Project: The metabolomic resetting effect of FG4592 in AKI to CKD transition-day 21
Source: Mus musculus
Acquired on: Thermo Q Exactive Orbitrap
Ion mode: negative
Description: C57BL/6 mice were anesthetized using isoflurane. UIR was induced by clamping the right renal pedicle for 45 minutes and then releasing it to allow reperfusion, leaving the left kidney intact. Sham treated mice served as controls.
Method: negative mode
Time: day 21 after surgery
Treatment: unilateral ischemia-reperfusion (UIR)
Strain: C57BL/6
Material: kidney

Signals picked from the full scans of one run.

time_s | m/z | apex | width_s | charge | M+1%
282 | 130.982 | 3.4e5 | 7 | - | -
283 | 116.070 | 3.8e5 | 4 | - | -
283 | 251.079 | 7.5e4 | 21 | - | -
283 | 130.050 | 1.8e5 | 2 | - | -
283 | 104.034 | 1.5e5 | 2 | - | -
283 | 117.927 | 1.1e5 | 17 | - | -
284 | 112.984 | 4.1e5 | 8 | - | -
284 | 117.018 | 2.3e5 | 2 | - | -
284 | 227.067 | 2.2e5 | 5 | 1 | 10
284 | 273.073 | 1.6e5 | 5 | 1 | 14
284 | 311.029 | 5.4e4 | 5 | - | -
284 | 263.044 | 2.1e5 | 5 | 1 | 9
285 | 144.065 | 1.6e5 | 3 | - | -
285 | 290.064 | 5.0e4 | 5 | - | -
285 | 130.050 | 1.7e5 | 1 | - | -
285 | 104.034 | 1.5e5 | 1 | - | -
285 | 117.927 | 1.0e5 | 21 | - | -
285 | 134.893 | 5.9e5 | 3 | - | -
285 | 369.099 | 1.1e5 | 5 | 1 | 17
286 | 122.023 | 4.4e5 | 30 | - | -
286 | 129.018 | 1.5e5 | 20 | - | -
287 | 144.065 | 1.7e5 | 6 | - | -
287 | 158.081 | 3.9e5 | 21 | - | -
287 | 117.018 | 2.2e5 | 4 | - | -
288 | 116.070 | 3.7e5 | 3 | - | -
289 | 134.046 | 3.4e5 | 2 | - | -
290 | 158.081 | 4.5e5 | 2 | - | -
290 | 235.953 | 3.0e4 | 46 | - | -
290 | 188.092 | 7.6e4 | 34 | - | -
291 | 112.984 | 4.2e5 | 8 | 1 | 3
291 | 130.050 | 1.8e5 | 11 | - | -
291 | 203.049 | 3.6e4 | 12 | - | -
292 | 213.879 | 3.8e4 | 38 | - | -
293 | 134.046 | 4.3e5 | 3 | - | -
293 | 116.070 | 4.0e5 | 6 | - | -
293 | 130.982 | 3.0e5 | 6 | 1 | 3
293 | 134.893 | 6.4e5 | 2 | - | -
293 | 732.289 | 3.1e4 | 4 | 1 | 55
294 | 158.081 | 6.4e5 | 5 | - | -
294 | 117.018 | 2.2e5 | 9 | - | -
294 | 129.037 | 1.2e5 | 55 | - | -
294 | 237.091 | 6.6e4 | 9 | - | -
295 | 190.054 | 6.6e4 | 8 | - | -
295 | 206.045 | 4.7e4 | 9 | - | -
295 | 130.982 | 2.8e5 | 3 | - | -
295 | 269.067 | 4.4e4 | 10 | - | -
297 | 188.985 | 3.6e4 | 6 | - | -
298 | 104.034 | 1.4e5 | 12 | - | -
298 | 134.893 | 6.7e5 | 6 | - | -
298 | 112.984 | 4.0e5 | 3 | - | -
298 | 365.136 | 1.1e5 | 19 | 1 | 20
298 | 177.902 | 4.4e4 | 41 | - | -
298 | 175.959 | 3.6e4 | 196 | - | -
298 | 255.881 | 3.5e4 | 17 | - | -
298 | 144.914 | 3.3e4 | 37 | - | -
298 | 116.070 | 3.9e5 | 6 | - | -
298 | 130.982 | 2.8e5 | 4 | - | -
298 | 143.914 | 2.6e5 | 41 | - | -
299 | 117.018 | 2.2e5 | 7 | - | -
299 | 144.065 | 1.7e5 | 10 | - | -
299 | 203.001 | 2.9e4 | 4 | - | -
300 | 112.984 | 4.1e5 | 12 | - | -
300 | 125.023 | 7.9e4 | 49 | - | -
300 | 99.924 | 3.0e4 | 36 | - | -
300 | 188.001 | 1.9e5 | 3 | - | -
300 | 146.960 | 1.1e5 | 71 | - | -
300 | 266.090 | 6.4e4 | 8 | - | -
301 | 273.891 | 8.3e4 | 35 | - | -
301 | 252.088 | 4.0e4 | 10 | - | -
301 | 248.973 | 3.1e4 | 10 | - | -
301 | 220.918 | 4.0e5 | 11 | 1 | 6
302 | 224.912 | 1.3e5 | 7 | - | -
302 | 162.893 | 4.4e5 | 2 | - | -
302 | 116.070 | 3.8e5 | 2 | - | -
302 | 130.050 | 1.8e5 | 3 | - | -
302 | 144.065 | 1.8e5 | 6 | - | -
303 | 125.034 | 1.7e5 | 12 | - | -
304 | 116.070 | 3.9e5 | 2 | - | -
304 | 383.115 | 1.6e5 | 9 | - | -
304 | 330.070 | 1.2e5 | 3 | - | -
304 | 397.032 | 4.5e4 | 3 | - | -
304 | 366.999 | 3.6e4 | 4 | - | -
305 | 130.050 | 1.9e5 | 2 | - | -
305 | 303.050 | 1.2e5 | 3 | 1 | 11
305 | 428.978 | 8.8e4 | 3 | - | -
305 | 351.035 | 8.0e4 | 3 | - | -
305 | 381.054 | 7.5e4 | 4 | 1 | 27
305 | 268.071 | 7.3e4 | 3 | - | -
305 | 297.119 | 6.3e4 | 12 | - | -
305 | 535.155 | 6.0e4 | 3 | - | -
305 | 125.034 | 2.1e5 | 3 | - | -
305 | 430.975 | 8.1e4 | 3 | - | -
305 | 335.061 | 7.6e4 | 3 | - | -
307 | 116.927 | 4.1e5 | 3 | - | -
307 | 164.890 | 3.8e5 | 5 | - | -
307 | 130.050 | 1.6e5 | 1 | - | -
307 | 156.065 | 3.9e5 | 14 | 1 | 9
307 | 257.078 | 1.2e5 | 7 | 1 | 17
307 | 293.115 | 8.4e4 | 5 | - | -
307 | 151.025 | 2.7e5 | 74 | - | -
307 | 125.034 | 2.2e5 | 2 | - | -
307 | 129.018 | 1.5e5 | 10 | - | -
308 | 137.023 | 2.4e5 | 26 | - | -
308 | 91.002 | 1.6e5 | 13 | - | -
308 | 122.897 | 8.4e4 | 7 | - | -
308 | 173.956 | 3.8e4 | 14 | - | -
308 | 316.532 | 3.8e4 | 3 | - | -
308 | 634.072 | 3.2e4 | 3 | - | -
308 | 237.091 | 1.4e5 | 3 | 1 | 8
308 | 336.860 | 6.2e4 | 11 | - | -
308 | 334.863 | 5.9e4 | 11 | - | -
309 | 116.070 | 4.4e5 | 7 | - | -
310 | 130.982 | 2.5e5 | 2 | - | -
310 | 350.072 | 3.2e4 | 2 | - | -
310 | 137.023 | 2.3e5 | 2 | - | -
310 | 130.050 | 1.8e5 | 2 | - | -
310 | 144.044 | 1.3e5 | 48 | - | -
310 | 318.061 | 2.9e4 | 2 | - | -
311 | 164.890 | 7.0e5 | 6 | - | -
311 | 172.957 | 3.5e5 | 15 | - | -
311 | 118.049 | 1.8e5 | 7 | - | -
311 | 154.946 | 7.3e4 | 13 | - | -
311 | 150.041 | 4.0e4 | 6 | - | -
311 | 344.077 | 3.0e4 | 5 | - | -
311 | 481.058 | 3.0e4 | 2 | - | -
312 | 134.046 | 4.0e5 | 2 | - | -
312 | 365.136 | 4.0e5 | 4 | 1 | 22
312 | 125.034 | 1.7e5 | 2 | - | -
313 | 134.894 | 4.6e5 | 2 | - | -
313 | 130.050 | 1.9e5 | 7 | - | -
314 | 137.023 | 2.3e5 | 6 | - | -
315 | 164.057 | 1.2e5 | 12 | - | -
315 | 409.085 | 5.0e4 | 5 | 2 | 26
315 | 122.897 | 1.1e5 | 11 | - | -
315 | 104.034 | 1.4e5 | 10 | - | -
315 | 448.967 | 4.5e4 | 6 | - | -
315 | 224.056 | 3.6e4 | 4 | - | -
315 | 189.112 | 2.9e4 | 9 | - | -
316 | 222.897 | 4.5e5 | 15 | 1 | 4
316 | 226.891 | 1.6e5 | 15 | - | -
316 | 444.973 | 1.5e5 | 6 | 1 | 13
316 | 237.091 | 7.4e4 | 4 | - | -
316 | 163.896 | 6.0e4 | 14 | - | -
316 | 750.144 | 2.9e4 | 4 | - | -
317 | 164.890 | 8.2e5 | 5 | - | -
317 | 118.049 | 1.8e5 | 3 | - | -
317 | 260.822 | 1.5e5 | 10 | - | -
317 | 166.887 | 1.0e5 | 13 | - | -
317 | 360.072 | 1.9e5 | 3 | - | -
317 | 324.798 | 1.5e5 | 7 | - | -
317 | 326.796 | 1.4e5 | 6 | - | -
317 | 722.143 | 7.1e4 | 10 | 2 | 53
318 | 130.982 | 2.4e5 | 62 | - | -
318 | 262.819 | 1.5e5 | 10 | - | -
318 | 264.817 | 4.6e4 | 8 | - | -
318 | 597.622 | 4.3e4 | 4 | 2 | 40
318 | 134.046 | 4.4e5 | 10 | - | -
318 | 116.070 | 4.2e5 | 6 | - | -
318 | 251.079 | 3.2e5 | 3 | 1 | 10
318 | 322.801 | 9.0e4 | 8 | - | -
318 | 328.793 | 6.2e4 | 7 | - | -
318 | 894.170 | 5.8e4 | 8 | 1 | 47
318 | 878.670 | 3.3e4 | 8 | 2 | 69
318 | 906.172 | 3.3e4 | 2 | 2 | 86
318 | 425.596 | 3.3e4 | 2 | - | -
318 | 898.675 | 3.1e4 | 9 | 2 | 84
318 | 914.170 | 2.9e4 | 6 | - | -
319 | 852.200 | 5.7e4 | 4 | 1 | 43
319 | 119.906 | 3.9e4 | 15 | - | -
319 | 726.649 | 4.2e4 | 4 | - | -
320 | 714.643 | 4.3e4 | 3 | - | -
320 | 894.671 | 4.1e4 | 9 | 2 | 66
320 | 188.092 | 2.5e5 | 5 | 1 | 11
320 | 565.614 | 9.3e4 | 4 | 2 | 55
320 | 738.654 | 5.9e4 | 3 | - | -
320 | 586.119 | 4.5e4 | 4 | 2 | 39
320 | 335.065 | 3.7e4 | 3 | - | -
320 | 710.137 | 3.3e4 | 4 | 2 | 62
321 | 297.119 | 6.7e4 | 6 | - | -
321 | 727.150 | 3.7e4 | 4 | - | -
321 | 754.152 | 3.6e4 | 4 | 2 | 135
321 | 116.070 | 4.1e5 | 3 | - | -
321 | 117.018 | 2.0e5 | 4 | - | -
321 | 561.108 | 1.0e5 | 4 | 2 | 45
321 | 357.090 | 7.6e4 | 6 | - | -
321 | 733.135 | 5.2e4 | 5 | 2 | 49
321 | 605.620 | 4.2e4 | 5 | - | -
322 | 742.147 | 9.1e4 | 5 | 2 | 59
322 | 737.641 | 8.6e4 | 7 | 2 | 62
322 | 750.147 | 3.8e4 | 9 | - | -
322 | 449.091 | 3.4e4 | 3 | - | -
322 | 266.090 | 1.0e5 | 3 | - | -
322 | 874.166 | 5.5e4 | 5 | 2 | 86
323 | 383.115 | 2.4e5 | 3 | 1 | 20
323 | 429.088 | 4.2e4 | 4 | - | -
323 | 886.170 | 3.9e4 | 7 | - | -
323 | 889.663 | 3.8e4 | 8 | 2 | 112
323 | 257.078 | 1.3e5 | 7 | - | -
323 | 582.126 | 5.6e4 | 3 | - | -
323 | 539.141 | 3.2e4 | 3 | - | -
324 | 570.120 | 5.6e4 | 4 | - | -
324 | 320.073 | 5.2e4 | 3 | - | -
324 | 303.084 | 5.0e4 | 10 | - | -
324 | 258.044 | 3.1e4 | 5 | - | -
325 | 252.088 | 1.5e5 | 4 | - | -
325 | 193.061 | 1.0e5 | 5 | - | -
325 | 293.055 | 7.7e4 | 6 | - | -
325 | 581.111 | 7.3e4 | 6 | 2 | 74
325 | 901.669 | 4.3e4 | 6 | 2 | 70
325 | 316.890 | 3.8e4 | 9 | - | -
325 | 906.173 | 3.2e4 | 4 | - | -
326 | 112.984 | 3.9e5 | 4 | - | -
326 | 137.023 | 2.5e5 | 17 | - | -
326 | 144.065 | 2.0e5 | 12 | - | -
326 | 585.617 | 1.1e5 | 4 | 2 | 46
326 | 227.997 | 5.9e4 | 4 | - | -
326 | 343.995 | 5.4e4 | 9 | - | -
326 | 129.054 | 6.4e5 | 5 | - | -
326 | 116.927 | 5.5e5 | 7 | - | -
326 | 116.070 | 4.4e5 | 7 | - | -
326 | 133.013 | 1.1e5 | 7 | - | -
326 | 565.614 | 8.6e4 | 3 | 2 | 47
326 | 717.638 | 8.3e4 | 5 | - | -
326 | 597.623 | 7.5e4 | 4 | 2 | 51
326 | 601.114 | 6.6e4 | 2 | 2 | 52
326 | 210.077 | 5.6e4 | 8 | - | -
326 | 215.032 | 5.5e4 | 5 | - | -
326 | 132.922 | 5.2e4 | 6 | - | -
326 | 286.039 | 4.8e4 | 5 | - | -
326 | 431.076 | 4.3e4 | 7 | - | -
326 | 589.625 | 4.3e4 | 3 | - | -
326 | 304.050 | 3.5e4 | 5 | - | -
326 | 253.032 | 3.1e4 | 4 | - | -
326 | 134.893 | 7.2e5 | 14 | - | -
326 | 122.023 | 4.9e5 | 81 | - | -
326 | 87.007 | 4.5e5 | 105 | 1 | 5
326 | 577.620 | 1.0e5 | 4 | 2 | 49
326 | 344.077 | 5.1e4 | 4 | - | -
326 | 192.911 | 5.0e4 | 26 | - | -
326 | 161.081 | 4.6e4 | 9 | - | -
326 | 191.019 | 4.4e4 | 8 | - | -
326 | 152.001 | 4.1e4 | 10 | - | -
326 | 234.081 | 3.0e4 | 10 | - | -
327 | 147.044 | 7.4e5 | 6 | 1 | 9
327 | 115.919 | 4.5e5 | 5 | - | -
327 | 232.059 | 1.6e5 | 7 | 1 | 15
327 | 294.030 | 1.5e5 | 8 | 1 | 17
327 | 397.126 | 1.2e5 | 3 | 1 | 23
327 | 165.068 | 1.1e5 | 4 | - | -
327 | 246.994 | 1.1e5 | 5 | - | -
327 | 263.997 | 1.1e5 | 5 | - | -
327 | 208.934 | 9.3e4 | 6 | - | -
327 | 312.003 | 6.2e4 | 6 | - | -
327 | 843.188 | 5.7e4 | 3 | - | -
327 | 269.015 | 5.4e4 | 5 | - | -
327 | 99.924 | 4.1e4 | 8 | - | -
327 | 137.890 | 3.5e4 | 34 | - | -
327 | 349.151 | 3.4e4 | 9 | - | -
327 | 278.052 | 3.7e5 | 8 | 1 | 16
327 | 734.149 | 9.4e4 | 4 | 2 | 84
327 | 421.091 | 6.7e4 | 4 | 2 | 34
327 | 174.022 | 6.5e4 | 8 | - | -
327 | 749.647 | 5.4e4 | 5 | - | -
327 | 713.131 | 5.3e4 | 6 | - | -
327 | 206.996 | 4.1e4 | 7 | - | -
327 | 166.043 | 3.8e4 | 8 | - | -
327 | 218.012 | 3.6e4 | 4 | - | -
328 | 129.054 | 7.1e5 | 4 | 1 | 8
328 | 593.117 | 1.5e5 | 3 | 2 | 41
328 | 308.099 | 1.4e5 | 8 | - | -
328 | 745.141 | 8.4e4 | 4 | 2 | 61
328 | 869.660 | 5.6e4 | 4 | - | -
328 | 718.139 | 5.1e4 | 6 | - | -
328 | 199.097 | 4.8e4 | 10 | - | -
328 | 730.645 | 3.4e4 | 3 | - | -
328 | 189.076 | 3.1e4 | 9 | - | -
328 | 882.167 | 4.4e4 | 3 | - | -
328 | 865.154 | 4.0e4 | 2 | 2 | 58
328 | 740.634 | 3.8e4 | 3 | 2 | 65
329 | 729.643 | 1.2e5 | 5 | 2 | 65
329 | 588.611 | 7.4e4 | 3 | 2 | 49
329 | 897.162 | 4.1e4 | 5 | 2 | 71
329 | 332.077 | 3.2e4 | 3 | - | -
329 | 382.994 | 4.4e4 | 3 | - | -
329 | 166.017 | 3.5e4 | 11 | - | -
329 | 296.100 | 1.3e5 | 3 | - | -
329 | 416.585 | 1.1e5 | 4 | 2 | 52
329 | 870.161 | 3.8e4 | 8 | - | -
329 | 284.066 | 3.8e4 | 3 | - | -
329 | 346.064 | 3.2e4 | 3 | - | -
330 | 367.030 | 7.3e4 | 3 | - | -
330 | 300.182 | 8.5e4 | 4 | - | -
330 | 834.177 | 5.0e4 | 4 | 1 | 36
330 | 176.057 | 4.4e4 | 6 | - | -
330 | 347.099 | 2.7e5 | 9 | 1 | 20
330 | 364.089 | 7.6e4 | 4 | - | -
330 | 301.093 | 4.0e4 | 4 | - | -
330 | 167.070 | 3.4e4 | 6 | - | -
330 | 337.070 | 1.7e5 | 8 | 1 | 15
331 | 379.115 | 3.5e4 | 10 | - | -
331 | 263.023 | 8.1e4 | 5 | - | -
331 | 881.667 | 5.1e4 | 7 | - | -
332 | 232.028 | 3.9e5 | 10 | 1 | 10
332 | 264.001 | 8.9e4 | 4 | - | -
332 | 410.149 | 3.4e4 | 4 | - | -
332 | 436.173 | 1.4e5 | 6 | 1 | 19
332 | 263.097 | 1.2e5 | 13 | 1 | 14
332 | 725.137 | 8.9e4 | 6 | 2 | 55
333 | 568.608 | 1.0e5 | 6 | 1 | 16
333 | 441.093 | 9.5e4 | 3 | - | -
333 | 281.108 | 4.3e4 | 13 | - | -
333 | 295.130 | 4.1e4 | 5 | - | -
333 | 745.141 | 3.7e4 | 3 | - | -
333 | 593.117 | 9.9e4 | 3 | 2 | 49
333 | 202.054 | 7.8e4 | 4 | - | -
333 | 720.632 | 7.2e4 | 3 | 2 | 47
333 | 199.006 | 6.0e4 | 7 | - | -
333 | 737.143 | 4.8e4 | 5 | - | -
333 | 209.045 | 3.9e4 | 4 | - | -
333 | 877.160 | 3.9e4 | 3 | 2 | 79
333 | 740.635 | 3.5e4 | 3 | 2 | 54
334 | 577.620 | 1.2e5 | 3 | 2 | 45
334 | 441.595 | 4.0e4 | 4 | - | -
334 | 188.001 | 3.8e4 | 7 | - | -
334 | 589.626 | 3.6e4 | 4 | 2 | 65
334 | 883.195 | 2.9e4 | 4 | 1 | 38
334 | 293.055 | 8.7e4 | 3 | - | -
334 | 569.109 | 4.8e4 | 5 | - | -
335 | 588.611 | 1.3e5 | 3 | 2 | 49
335 | 572.116 | 4.3e4 | 3 | - | -
335 | 289.050 | 3.9e4 | 4 | - | -
335 | 326.088 | 3.3e4 | 3 | - | -
335 | 116.034 | 2.1e5 | 28 | - | -
336 | 573.114 | 1.5e5 | 5 | 2 | 47
336 | 585.120 | 7.7e4 | 5 | 2 | 77
336 | 874.183 | 4.1e4 | 3 | - | -
336 | 204.030 | 2.0e5 | 9 | 1 | 12
336 | 436.588 | 1.0e5 | 4 | 2 | 31
336 | 300.182 | 7.1e4 | 4 | - | -
336 | 867.200 | 5.0e4 | 4 | 1 | 36
336 | 213.879 | 4.8e4 | 20 | - | -
337 | 116.927 | 5.2e5 | 8 | - | -
337 | 117.018 | 2.4e5 | 20 | - | -
337 | 233.012 | 1.2e5 | 8 | - | -
337 | 292.120 | 8.1e4 | 7 | 1 | 17
337 | 332.077 | 3.6e4 | 3 | - | -
338 | 244.028 | 2.2e5 | 7 | 1 | 10
338 | 143.914 | 3.1e5 | 17 | - | -
338 | 210.026 | 1.4e5 | 7 | - | -
338 | 222.077 | 5.9e4 | 8 | - | -
338 | 350.056 | 3.5e4 | 8 | - | -
339 | 436.173 | 1.2e5 | 4 | - | -
339 | 295.130 | 5.1e4 | 3 | 1 | 23
339 | 210.931 | 3.1e4 | 12 | - | -
339 | 233.103 | 2.9e4 | 8 | - | -
339 | 255.880 | 3.2e4 | 19 | - | -
339 | 235.953 | 3.1e4 | 13 | - | -
340 | 281.089 | 4.1e4 | 8 | - | -
340 | 332.126 | 3.9e4 | 8 | - | -
340 | 116.070 | 4.5e5 | 4 | - | -
340 | 272.884 | 7.6e4 | 21 | - | -
340 | 732.637 | 5.6e4 | 4 | 2 | 75
341 | 134.893 | 5.9e5 | 3 | - | -
341 | 229.029 | 4.4e4 | 8 | - | -
341 | 277.119 | 3.2e4 | 18 | - | -
341 | 585.120 | 8.1e4 | 3 | 2 | 51
341 | 196.902 | 3.8e4 | 26 | - | -
342 | 204.981 | 1.4e5 | 8 | - | -
342 | 411.128 | 9.9e4 | 7 | 1 | 20
342 | 389.121 | 4.4e4 | 5 | - | -
342 | 400.198 | 3.7e4 | 4 | - | -
343 | 116.927 | 6.5e5 | 7 | - | -
343 | 296.100 | 2.8e5 | 4 | 1 | 13
343 | 580.614 | 1.5e5 | 4 | 2 | 58
343 | 190.050 | 8.6e4 | 7 | - | -
343 | 359.019 | 3.2e4 | 4 | - | -
343 | 410.087 | 3.0e4 | 5 | - | -
344 | 112.984 | 4.8e5 | 22 | - | -
344 | 124.039 | 3.1e5 | 66 | - | -
344 | 236.093 | 2.7e5 | 5 | 1 | 15
344 | 137.023 | 2.7e5 | 14 | - | -
344 | 125.034 | 2.2e5 | 75 | 1 | 8
344 | 325.045 | 1.6e5 | 7 | - | -
344 | 576.108 | 1.1e5 | 3 | - | -
344 | 327.042 | 6.0e4 | 6 | - | -
344 | 214.108 | 5.0e4 | 11 | - | -
344 | 426.050 | 4.3e4 | 6 | - | -
344 | 353.172 | 3.0e4 | 4 | - | -
345 | 304.079 | 3.5e5 | 7 | 1 | 11
345 | 267.074 | 2.0e5 | 7 | - | -
345 | 208.064 | 1.4e5 | 6 | - | -
345 | 176.057 | 5.1e4 | 12 | - | -
345 | 175.984 | 4.7e4 | 6 | - | -
345 | 341.008 | 4.6e4 | 6 | - | -
345 | 206.049 | 4.2e4 | 4 | - | -
345 | 203.001 | 3.5e4 | 5 | - | -
346 | 116.927 | 7.5e5 | 8 | - | -
346 | 134.893 | 7.3e5 | 12 | - | -
346 | 116.070 | 4.6e5 | 6 | - | -
346 | 420.142 | 3.0e5 | 5 | 1 | 21
